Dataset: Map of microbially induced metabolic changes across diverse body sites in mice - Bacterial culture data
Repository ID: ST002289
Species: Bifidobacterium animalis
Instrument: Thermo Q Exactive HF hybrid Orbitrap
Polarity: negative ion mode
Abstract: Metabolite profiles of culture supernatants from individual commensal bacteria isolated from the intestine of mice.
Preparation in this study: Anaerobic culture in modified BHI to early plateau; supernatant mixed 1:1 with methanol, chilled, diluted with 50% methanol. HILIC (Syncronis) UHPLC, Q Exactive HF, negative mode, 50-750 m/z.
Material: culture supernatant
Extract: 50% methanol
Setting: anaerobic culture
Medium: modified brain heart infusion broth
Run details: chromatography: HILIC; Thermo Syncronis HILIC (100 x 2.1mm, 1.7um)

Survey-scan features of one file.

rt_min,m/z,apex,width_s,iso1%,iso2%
5.34,262.910,1.1e4,8,-,-
5.35,441.233,8.2e4,6,21,-
5.35,404.181,4.4e4,3,20,-
5.35,148.938,1.1e4,48,-,-
5.36,218.066,7.1e4,6,8,-
5.36,356.254,4.9e4,5,20,-
5.36,305.097,2.8e4,7,-,-
5.36,164.057,2.2e4,5,-,-
5.38,90.933,8.3e4,52,-,-
5.38,625.300,4.5e4,5,31,-
5.38,101.980,1.1e4,11,-,-
5.39,194.923,7.6e4,59,-,-
5.39,438.165,5.3e4,4,21,-
5.39,469.228,4.3e4,4,20,-
5.39,277.154,1.8e4,5,-,-
5.39,227.066,1.3e4,5,-,-
5.39,287.139,1.0e4,5,-,-
5.40,148.918,7.3e4,59,-,-
5.40,217.082,1.8e4,6,-,-
5.40,135.026,1.1e4,8,-,-
5.40,175.024,1.1e4,7,-,-
5.40,239.139,1.0e4,12,-,-
5.41,273.108,1.0e5,4,9,-
5.41,157.013,6.5e4,6,-,-
5.41,415.164,2.0e4,4,-,-
5.41,282.069,1.8e4,6,-,-
5.41,250.059,1.4e4,6,-,-
5.41,111.008,1.3e4,7,-,-
5.42,196.072,5.8e4,6,-,-
5.42,225.087,3.0e4,29,-,-
5.42,291.097,2.4e4,6,-,-
5.42,260.087,1.4e4,6,-,-
5.42,372.155,1.2e4,4,-,-
5.42,505.192,1.0e4,8,-,-
5.44,226.801,8.7e4,6,-,-
5.44,382.100,6.0e4,3,20,-
5.44,178.814,3.9e4,3,-,-
5.44,228.797,3.0e4,5,-,-
5.44,463.179,2.7e4,4,19,-
5.44,102.933,2.7e4,36,-,-
5.44,269.038,2.6e4,12,-,-
5.44,595.271,2.5e4,3,-,-
5.44,414.161,2.3e4,4,-,-
5.44,379.134,2.2e4,6,-,-
5.44,328.113,2.1e4,6,-,-
5.44,536.174,2.0e4,3,-,-
5.44,350.090,2.0e4,3,-,-
5.44,361.909,1.8e4,3,-,-
5.44,259.027,1.8e4,6,-,-
5.44,334.116,1.5e4,4,-,-
5.44,258.054,1.3e4,5,-,-
5.44,104.928,1.1e4,42,-,-
5.44,357.092,1.1e4,4,-,-
5.45,262.067,1.0e5,5,8,-
5.45,514.192,9.8e4,3,25,-
5.45,421.132,7.9e4,4,20,-
5.45,484.177,7.1e4,6,17,-
5.45,200.069,6.3e4,5,-,-
5.45,300.996,5.9e4,6,11,41
5.45,257.030,5.5e4,6,-,-
5.45,298.996,5.3e4,5,-,-
5.45,345.001,5.1e4,5,13,-
5.45,345.092,4.7e4,7,14,-
5.45,283.032,4.5e4,6,-,-
5.45,171.040,4.2e4,11,-,-
5.45,226.799,4.2e4,5,-,-
5.45,197.807,4.0e4,5,-,-
5.45,326.983,3.5e4,5,-,-
5.45,335.046,3.3e4,6,-,-
5.45,195.810,3.1e4,5,-,-
5.45,401.129,2.6e4,4,-,-
5.45,306.069,2.5e4,7,-,-
5.45,293.993,2.0e4,5,-,-
5.45,498.218,1.9e4,3,-,-
5.45,359.912,1.8e4,4,-,-
5.45,203.817,1.6e4,8,-,-
5.45,199.804,1.6e4,5,-,-
5.45,257.818,1.4e4,6,-,-
5.45,339.999,1.3e4,5,-,-
5.45,455.070,1.3e4,3,-,-
5.45,289.040,1.2e4,6,-,-
5.45,599.219,1.2e4,3,-,-
5.45,417.173,1.0e4,5,-,-
5.46,311.085,3.8e4,6,-,-
5.46,221.053,3.5e4,6,-,-
5.46,560.234,1.7e4,4,-,-
5.46,273.001,1.3e4,5,-,-
5.46,289.103,1.1e4,8,-,-
5.47,118.050,2.8e4,6,-,-
5.47,161.056,2.3e4,7,-,-
5.47,629.265,1.4e4,4,-,-
5.48,268.752,1.0e5,6,-,-
5.48,330.111,8.1e4,4,-,-
5.48,220.766,6.2e4,4,-,-
5.48,180.812,6.0e4,6,-,-
5.48,180.813,5.7e4,7,-,-
5.48,272.748,4.4e4,5,-,-
5.48,226.760,2.8e4,4,-,-
5.48,182.810,1.7e4,7,-,-
5.48,206.788,1.7e4,2,-,-
5.48,344.144,1.6e4,6,-,-
5.48,443.249,1.3e4,3,-,-
5.48,332.107,1.3e4,23,-,-
5.48,300.979,1.1e4,4,-,-
5.49,356.127,9.6e4,5,17,5
5.49,203.819,9.5e4,7,-,-
5.49,274.055,9.0e4,6,13,-
5.49,328.150,4.4e4,5,-,-
5.49,204.790,2.4e4,6,-,-
5.49,443.140,1.5e4,4,-,-
5.49,148.903,1.4e4,4,-,-
5.51,305.080,6.1e4,4,15,-
5.51,171.029,2.1e4,6,-,-
5.51,290.102,1.9e4,7,-,-
5.51,89.008,1.5e4,16,-,-
5.51,208.785,1.5e4,4,-,-
5.52,160.841,8.9e4,10,-,-
5.52,162.838,7.8e4,10,-,-
5.52,265.043,5.7e4,5,9,-
5.52,277.154,4.7e4,4,17,-
5.52,287.123,4.3e4,6,-,-
5.52,369.176,2.0e4,4,-,-
5.52,189.040,2.0e4,5,-,-
5.52,208.027,1.9e4,6,-,-
5.52,291.064,1.6e4,5,-,-
5.53,144.066,2.1e4,83,-,-
5.53,185.844,2.0e4,14,-,-
5.54,139.984,6.0e4,5,-,-
5.54,183.847,3.5e4,14,-,-
5.54,260.022,1.4e4,4,-,-
5.54,449.107,1.1e4,3,-,-
5.56,324.080,2.6e4,5,-,-
5.56,526.232,1.9e4,7,25,-
5.56,385.150,1.4e4,5,-,-
5.56,566.280,1.3e4,4,-,-
5.57,311.157,5.4e4,5,15,-
5.57,174.040,5.0e4,6,-,-
5.57,270.145,1.9e4,8,-,-
5.57,328.186,1.7e4,5,-,-
5.57,279.147,1.2e4,5,-,-
5.58,196.072,7.4e4,5,7,-
5.58,282.069,3.1e4,5,-,-
5.58,250.059,2.4e4,5,-,-
5.58,388.171,1.4e4,5,-,-
5.58,174.022,1.3e4,17,-,-
5.58,113.035,1.1e4,5,-,-
5.58,125.035,1.1e4,5,-,-
5.59,503.212,2.2e4,5,27,-
5.59,194.996,1.7e4,4,-,-
5.59,299.098,1.6e4,5,-,-
5.59,89.040,1.4e4,21,-,-
5.59,260.087,1.3e4,5,-,-
5.59,427.254,1.1e4,6,-,-
5.61,351.092,1.0e4,6,-,-
5.63,128.932,9.8e4,5,-,-
5.63,392.142,4.9e4,4,12,-
5.63,82.946,1.7e4,4,-,-
5.63,84.943,1.3e4,3,-,-
5.63,130.929,1.3e4,4,-,-
5.63,178.050,1.1e4,101,-,-
5.65,166.053,6.3e4,71,-,-
5.65,331.103,5.0e4,67,7,13
5.65,227.077,4.3e4,5,-,-
5.65,259.092,3.7e4,5,-,-
5.65,284.098,3.4e4,78,-,-
5.65,140.985,2.4e4,71,-,-
5.65,291.097,1.3e4,6,-,-
5.65,432.028,1.1e4,37,-,-
5.65,262.910,1.1e4,37,-,-
5.66,342.165,9.4e4,5,14,-
5.66,163.060,6.3e4,111,-,-
5.66,112.040,4.2e4,6,-,-
5.66,258.004,1.3e4,7,-,-
5.66,306.106,1.2e4,4,-,-
5.68,425.202,5.4e4,4,21,-
5.68,227.048,4.2e4,5,-,-
5.68,368.192,3.3e4,5,-,-
5.68,188.056,3.2e4,6,-,-
5.68,260.915,3.0e4,54,-,-
5.68,453.208,2.7e4,5,24,-
5.68,414.197,2.2e4,5,-,-
5.68,404.169,2.1e4,5,-,-
5.70,320.074,5.3e4,67,-,-
5.70,173.056,4.0e4,8,-,-
5.70,376.150,3.4e4,4,-,-
5.70,182.873,2.7e4,15,-,-
5.70,425.239,2.4e4,5,-,-
5.70,263.102,2.4e4,6,-,-
5.70,257.113,2.0e4,7,-,-
5.70,322.071,1.6e4,42,-,-
5.70,399.093,1.1e4,17,-,-
5.72,332.124,7.8e4,4,16,-
5.72,98.971,3.1e4,43,-,-
5.72,308.983,1.3e4,19,-,-
5.72,92.928,1.0e4,34,-,-
5.73,328.150,8.8e4,5,14,-
5.73,217.047,6.8e4,14,7,31
5.73,227.076,6.1e4,11,-,-
5.75,269.086,7.7e4,16,8,-
5.75,271.102,3.2e4,11,-,-
